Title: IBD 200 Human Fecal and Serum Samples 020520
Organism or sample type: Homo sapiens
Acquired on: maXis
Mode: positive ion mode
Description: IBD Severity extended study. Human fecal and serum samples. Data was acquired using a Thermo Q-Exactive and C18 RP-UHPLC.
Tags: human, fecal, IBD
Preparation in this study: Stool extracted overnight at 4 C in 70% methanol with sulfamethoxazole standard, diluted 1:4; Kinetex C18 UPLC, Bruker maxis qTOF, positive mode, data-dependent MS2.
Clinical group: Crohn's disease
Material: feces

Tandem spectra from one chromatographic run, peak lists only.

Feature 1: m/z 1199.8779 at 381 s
(807.576 100);(413.266 95);(415.281 94);(808.579 68);(414.270 29);(416.285 26);(805.560 16);(806.561 15);(809.591 15);(810.586 4);(433.297 4);(434.299 3)

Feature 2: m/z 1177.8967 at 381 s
(357.278 100);(785.593 73);(375.290 38);(786.598 35);(358.281 17);(783.576 13);(787.602 12);(376.290 9);(767.576 9);(373.276 8);(393.300 8);(784.577 7);(359.286 4);(765.567 4);(768.577 4)

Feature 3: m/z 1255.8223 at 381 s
(473.241 100);(865.527 28);(475.240 25);(471.222 25);(866.542 22);(863.514 21);(474.243 20);(867.530 12);(862.506 9);(864.518 9);(861.497 8);(473.326 6);(476.234 6);(472.228 5);(868.525 5);(829.562 4);(415.288 3)

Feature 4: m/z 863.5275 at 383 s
(473.239 100);(473.323 44);(475.238 38);(474.244 32);(471.228 29);(435.247 12);(474.330 12);(823.541 11);(413.262 9);(824.544 9);(357.280 8);(475.305 8);(472.223 7);(133.091 6);(80.949 6);(476.243 6);(197.076 5);(437.253 5);(861.391 5);(363.177 5)

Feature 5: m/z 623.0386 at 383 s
(623.034 100);(540.005 73);(558.016 30);(477.987 27);(393.972 19);(475.992 16);(455.987 12);(541.006 10);(415.973 9);(413.976 8);(331.955 8);(351.958 5);(478.993 4);(559.024 4);(290.928 4)

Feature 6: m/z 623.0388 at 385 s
(623.032 100);(540.006 88);(477.989 31);(558.015 31);(475.993 19);(393.970 17);(455.986 14);(413.978 10);(541.008 9);(415.973 9);(457.980 8);(331.955 7);(289.940 4);(602.022 4);(559.011 4)

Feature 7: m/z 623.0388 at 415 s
(623.031 100);(540.008 84);(477.990 33);(558.015 27);(393.970 17);(415.972 14);(413.976 13);(475.996 13);(455.987 11);(541.011 8);(331.954 7);(351.958 6);(457.984 5);(289.944 4);(329.959 4);(478.990 4);(373.963 4)

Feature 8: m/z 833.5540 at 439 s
(457.245 100);(80.948 42);(458.251 31);(459.244 28);(82.945 15);(460.248 9);(791.543 4);(451.268 4);(359.298 3);(138.061 3)

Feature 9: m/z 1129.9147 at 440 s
(359.295 100);(360.298 25);(753.605 10);(341.284 9);(735.591 5);(754.607 5);(736.594 3);(361.302 3)

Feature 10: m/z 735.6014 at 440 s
(359.293 100);(341.287 22);(360.299 19);(263.201 16);(323.272 14);(135.118 9);(223.168 9);(177.160 8);(245.224 8);(361.299 8);(489.258 8);(123.115 6);(209.155 6);(237.187 6);(169.122 6);(231.212 5);(249.179 5);(121.098 5);(147.039 5);(161.132 5);(342.302 5);(358.158 5);(123.040 5);(177.117 5);(195.144 5);(335.220 5);(189.161 5);(323.145 5)

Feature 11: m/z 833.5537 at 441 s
(457.246 100);(459.239 35);(80.948 31);(458.248 23);(82.945 20);(455.311 7);(457.191 5);(460.240 4);(791.566 4);(237.102 4);(255.095 4);(265.138 4);(325.165 3);(179.102 3);(455.225 3);(457.328 3)

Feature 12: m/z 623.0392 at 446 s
(623.032 100);(540.006 90);(477.987 30);(558.016 25);(475.993 16);(393.971 13);(455.989 12);(541.011 12);(413.981 9);(415.974 7);(289.944 5);(351.955 4);(331.950 4);(333.948 4)

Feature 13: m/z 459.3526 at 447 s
(165.091 100);(166.095 23);(415.246 13);(137.096 10);(397.237 9);(135.115 6);(199.145 6);(457.366 6);(231.131 6);(451.267 5)

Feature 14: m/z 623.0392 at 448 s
(623.031 100);(540.007 96);(558.016 26);(477.988 26);(455.988 20);(475.993 17);(415.972 12);(393.970 12);(413.980 8);(541.005 8);(331.955 7);(289.941 6);(351.958 6);(274.934 5);(478.980 4)

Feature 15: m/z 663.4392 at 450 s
(345.244 100);(661.465 34);(438.168 19);(208.890 16);(346.253 16);(265.142 15)

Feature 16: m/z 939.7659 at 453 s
(639.486 100);(345.238 35);(640.491 31);(641.491 12);(358.242 3)

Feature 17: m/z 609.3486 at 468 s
(609.340 100);(197.074 10);(237.108 9);(419.257 8);(181.081 7);(205.082 7);(607.334 6);(263.128 5);(333.139 5)

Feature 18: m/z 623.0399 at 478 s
(623.034 100);(540.006 86);(477.990 41);(558.016 36);(393.972 18);(475.991 17);(455.989 16);(413.976 9);(541.009 9);(331.957 9);(415.970 8);(457.982 8);(478.992 6);(353.954 6);(287.947 5)

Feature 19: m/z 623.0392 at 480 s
(623.033 100);(540.006 98);(477.989 38);(558.016 25);(475.997 18);(393.971 18);(541.010 17);(455.986 16);(415.977 9);(413.984 8);(289.941 7);(331.954 6);(457.984 6);(333.950 5);(478.985 4);(290.930 4);(287.952 4);(371.964 4);(351.958 4)

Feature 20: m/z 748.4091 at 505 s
(317.094 100);(318.097 22);(748.406 13);(197.077 11);(414.299 9);(261.032 8);(164.078 7);(221.118 6);(151.114 6);(347.172 5);(360.247 5);(226.951 5);(262.036 5)

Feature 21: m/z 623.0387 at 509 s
(623.030 100);(540.008 78);(558.017 27);(477.990 27);(475.994 18);(393.968 16);(455.986 13);(415.975 11);(413.978 10);(125.991 6);(331.951 6);(541.004 6);(290.929 5);(559.017 5);(353.958 4);(333.947 4);(373.966 4);(395.966 4)

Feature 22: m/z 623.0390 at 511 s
(540.006 100);(623.031 94);(477.991 36);(558.017 25);(475.993 19);(393.969 19);(455.987 16);(331.954 10);(413.976 10);(457.983 9);(541.010 9);(415.972 8);(353.957 7);(289.942 6);(290.926 5);(125.992 5);(291.938 5)

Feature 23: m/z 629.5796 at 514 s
(297.279 100);(265.252 54);(247.243 34);(298.282 16);(137.056 12);(137.130 12);(248.246 9);(90.978 9);(111.079 8);(107.085 7);(135.118 7);(109.102 7);(136.049 7);(209.187 7);(163.077 6);(121.100 6);(121.059 6);(165.163 6);(153.123 5);(125.099 5);(149.131 5)

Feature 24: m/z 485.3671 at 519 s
(184.888 100);(83.061 82);(155.106 68);(158.964 62);(137.060 61);(197.077 54);(98.037 53);(165.059 51)

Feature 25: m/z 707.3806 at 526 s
(317.095 100);(355.264 42);(261.033 35);(333.093 28);(318.097 25);(319.095 15);(334.095 9);(356.272 9);(123.044 7);(226.949 7);(319.241 6);(358.287 5);(169.086 5);(283.113 5);(158.965 5);(337.260 5);(221.122 4);(273.184 4);(159.119 3);(147.115 3);(357.277 3);(255.210 3);(293.218 3)

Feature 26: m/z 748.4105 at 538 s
(317.095 100);(414.300 22);(318.099 15);(261.036 10);(415.296 9);(235.129 7);(339.262 7);(193.081 7);(730.392 6);(211.094 6);(76.038 5);(211.141 5);(237.108 5);(216.924 5);(379.172 4);(229.159 4);(732.401 4);(365.202 4)

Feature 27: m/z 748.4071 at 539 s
(317.095 100);(318.100 14);(414.299 12);(261.034 11);(339.266 8);(201.162 5);(319.096 5);(158.081 4);(175.149 4);(149.131 4);(237.109 4);(181.088 4);(243.174 4);(123.040 4);(150.135 3);(415.308 3);(163.110 3)

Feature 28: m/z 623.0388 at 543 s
(623.033 100);(540.006 88);(477.990 31);(558.014 26);(455.983 16);(475.992 12);(393.974 11);(541.012 10);(413.975 7);(415.974 6);(289.943 6);(478.988 5);(333.948 4);(373.972 4);(331.952 4);(457.987 4)

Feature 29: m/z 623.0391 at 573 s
(623.031 100);(540.006 90);(477.989 34);(558.014 27);(475.991 18);(393.969 18);(413.975 15);(455.987 12);(541.012 10);(351.960 8);(457.993 8);(331.950 6);(289.943 6);(181.084 6);(290.927 5);(391.978 5);(415.972 5);(274.935 4);(333.952 4);(121.061 4);(269.936 4);(479.003 4);(193.087 4);(619.482 4);(184.893 4)

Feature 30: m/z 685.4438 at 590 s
(685.434 100);(226.952 18);(123.040 14);(197.082 10);(181.083 10);(216.928 9);(80.950 9);(193.081 8);(121.062 8);(237.112 7);(342.773 7);(683.325 6);(295.152 6);(179.068 6);(630.476 6);(323.143 6);(480.747 6);(138.063 5);(321.134 5);(123.076 5);(137.054 5);(195.097 5);(208.076 5);(271.124 5);(327.167 5);(312.169 5);(327.137 5);(683.640 5)

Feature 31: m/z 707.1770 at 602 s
(707.167 100);(209.076 11);(216.921 7);(226.956 5);(197.075 4);(705.339 4);(307.148 4);(383.169 4);(82.946 4);(381.186 3);(607.395 3);(336.937 3);(417.211 3);(283.108 3);(279.121 3);(206.893 3);(309.153 3);(705.453 3);(253.143 2);(351.138 2);(663.443 2)

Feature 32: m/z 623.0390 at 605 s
(623.032 100);(540.006 81);(477.993 42);(558.016 37);(455.988 18);(541.006 17);(475.993 16);(393.979 12);(216.925 11);(123.041 10);(415.971 10);(413.973 9);(158.961 7);(197.078 7);(457.988 7);(290.924 7);(559.029 7);(395.972 7);(235.132 7);(478.981 6);(269.934 6);(353.966 5);(253.108 5);(295.153 5);(218.920 5);(289.941 5);(477.006 5);(331.945 5)

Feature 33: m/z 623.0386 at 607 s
(623.031 100);(540.007 73);(477.990 23);(558.010 23);(123.041 21);(541.011 14);(216.923 13);(393.966 13);(455.984 11);(226.951 10);(475.993 10);(415.971 9);(283.106 8);(253.104 7);(351.964 6);(197.080 6);(331.956 6);(478.982 6);(179.067 6);(158.965 6);(251.124 5);(137.061 5);(239.089 5);(209.076 5);(495.999 5);(309.171 5);(413.980 5);(333.952 4)

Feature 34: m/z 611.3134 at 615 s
(609.340 100);(200.951 46);(123.041 23);(181.084 16);(237.110 14);(209.077 14);(197.076 13);(90.977 12);(225.074 11);(263.128 11);(283.113 10);(253.106 9);(279.155 8);(211.095 8);(267.119 7);(158.961 7);(293.134 7);(293.174 7);(216.921 7);(195.097 6);(309.177 6);(179.071 6);(253.144 6);(221.113 6);(291.157 6);(121.062 6);(523.303 6);(165.050 6)

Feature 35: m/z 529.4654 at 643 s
(158.964 100);(200.954 92);(90.976 89);(123.041 62);(226.951 59);(527.439 48);(137.055 44);(216.927 40);(162.998 39);(311.145 35);(527.254 33);(325.155 29);(139.037 23);(208.892 22);(161.016 22);(165.050 21);(184.887 21);(206.893 19)

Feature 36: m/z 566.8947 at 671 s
(226.951 100);(158.963 25);(362.923 19);(293.134 9);(90.976 8);(123.042 7);(279.122 7);(177.088 7);(564.605 7);(565.268 7);(179.067 6);(253.104 6);(195.105 6);(299.304 6);(237.111 5);(295.154 5);(565.338 5);(209.077 5);(216.925 5);(235.905 5);(193.084 5);(309.126 5);(267.121 4);(218.917 4);(251.122 4);(279.161 4);(103.014 4);(293.170 4)

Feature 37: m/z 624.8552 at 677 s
(622.028 100);(623.028 17);(540.007 14);(226.950 8);(158.964 6);(477.984 5);(558.019 5);(237.106 3);(216.922 3)

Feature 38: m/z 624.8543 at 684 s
(622.029 100);(623.034 16);(226.950 12);(540.008 10);(216.924 7);(477.992 4);(123.044 4);(158.965 3);(541.012 3);(558.019 3)

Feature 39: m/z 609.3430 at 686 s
(609.338 100);(200.951 79);(226.950 26);(123.042 22);(137.058 21);(336.925 16);(216.927 14);(158.965 12);(219.098 12);(351.176 12);(607.270 9);(265.107 9);(205.084 9);(193.086 8);(64.981 7);(253.103 7);(305.179 7);(565.291 7);(195.077 7);(251.084 6);(307.154 6);(80.951 6);(413.118 6);(311.154 6);(209.083 6);(293.173 5);(201.961 5)

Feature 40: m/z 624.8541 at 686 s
(622.028 100);(623.034 14);(226.950 11);(540.009 9);(477.990 5);(216.922 5);(158.963 4);(218.920 4)

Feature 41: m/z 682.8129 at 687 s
(226.952 100);(410.854 80);(352.897 65);(216.925 60);(420.882 45);(218.919 44);(342.875 38);(679.358 35);(383.166 32);(123.040 29);(158.963 28);(233.112 28);(478.841 24);(323.142 21);(381.183 21);(293.136 20);(353.166 20);(412.853 19);(159.041 18);(211.092 17);(437.200 17);(467.220 17);(209.081 17);(351.175 17);(476.987 17);(295.154 16);(369.187 16);(194.084 16)

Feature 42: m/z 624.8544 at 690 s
(622.029 100);(623.029 16);(226.951 11);(540.005 7);(216.921 6);(158.967 3)

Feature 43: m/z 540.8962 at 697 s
(200.952 100);(123.043 23);(237.109 22);(539.279 21);(336.922 17);(216.926 16);(158.963 14);(137.057 13);(218.918 12);(295.153 11);(226.949 11);(538.266 11);(253.105 10);(268.944 10);(205.042 9);(90.975 8);(473.372 7);(421.224 7);(193.082 6);(221.115 6);(251.124 6);(310.166 6);(351.181 6);(539.209 6);(235.127 6);(121.061 6);(277.143 6);(284.288 6)

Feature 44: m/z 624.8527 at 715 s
(622.027 100);(623.030 18);(226.952 13);(216.922 9);(540.005 7);(158.963 5);(90.976 5)

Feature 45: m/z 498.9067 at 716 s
(226.952 100);(158.963 38);(90.978 15);(497.237 13);(123.040 13);(181.083 10);(137.057 9);(497.276 9);(239.085 7);(309.127 6);(195.102 6);(496.263 6);(237.108 6);(311.142 5);(251.121 5);(193.082 5);(362.922 5);(223.092 4);(337.161 4);(249.146 4);(177.086 4);(159.967 4);(255.113 3);(83.060 3);(125.020 3);(179.069 3);(253.104 3);(339.144 3)

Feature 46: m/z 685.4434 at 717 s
(685.433 100);(226.953 75);(216.922 64);(158.963 21);(218.919 20);(237.107 15);(123.042 14);(352.900 13);(683.628 12);(354.898 9);(683.336 9);(267.115 7);(221.111 7);(137.058 7);(124.046 7);(344.868 7);(291.154 7);(627.534 7);(327.194 6);(317.176 6);(80.947 6);(211.094 6);(243.943 6);(309.132 6);(619.544 6);(205.043 6);(683.430 6);(271.111 6)

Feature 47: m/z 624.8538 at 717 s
(622.028 100);(623.031 22);(540.005 13);(226.950 9);(216.921 9);(558.013 4);(90.976 4);(455.983 3);(477.990 3);(393.972 3)

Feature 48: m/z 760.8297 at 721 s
(226.950 100);(352.897 35);(216.923 33);(158.965 28);(420.884 27);(362.926 16);(218.918 16);(193.081 13);(311.145 11);(430.912 11);(758.628 10);(367.172 9);(402.830 9);(123.043 9);(488.875 8);(200.958 7);(227.957 7);(195.099 7);(353.934 7);(757.030 7);(757.589 7);(697.647 6);(354.894 6);(363.174 6);(409.186 6);(211.098 6);(421.879 6);(203.025 6)

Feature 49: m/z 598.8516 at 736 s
(200.953 100);(226.951 70);(394.887 30);(336.923 22);(597.314 20);(237.113 19);(216.924 15);(137.056 13);(158.966 13);(462.874 12);(195.097 10);(362.925 10);(295.150 10);(123.042 10);(595.321 9);(181.080 9);(553.228 8);(337.170 8);(197.078 8);(190.923 8);(253.139 8);(396.893 8);(251.125 8);(294.934 7);(596.302 7);(209.075 7);(277.138 6);(595.497 6)

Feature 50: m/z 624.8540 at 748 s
(622.029 100);(623.032 24);(226.952 15);(540.006 12);(216.922 10);(158.964 9);(200.951 4);(477.986 4);(123.041 3);(211.095 3)

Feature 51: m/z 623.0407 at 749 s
(623.033 100);(540.003 80);(226.951 74);(216.921 50);(558.012 30);(158.962 28);(621.424 18);(455.992 15);(477.994 15);(393.970 15);(123.042 14);(80.948 13);(181.085 13);(475.992 13);(200.954 11);(218.917 11);(237.107 10);(413.976 10);(90.974 9);(263.124 9);(354.892 9);(293.135 8);(331.954 8);(321.164 8);(541.003 8);(351.966 7);(219.039 7);(197.076 7)
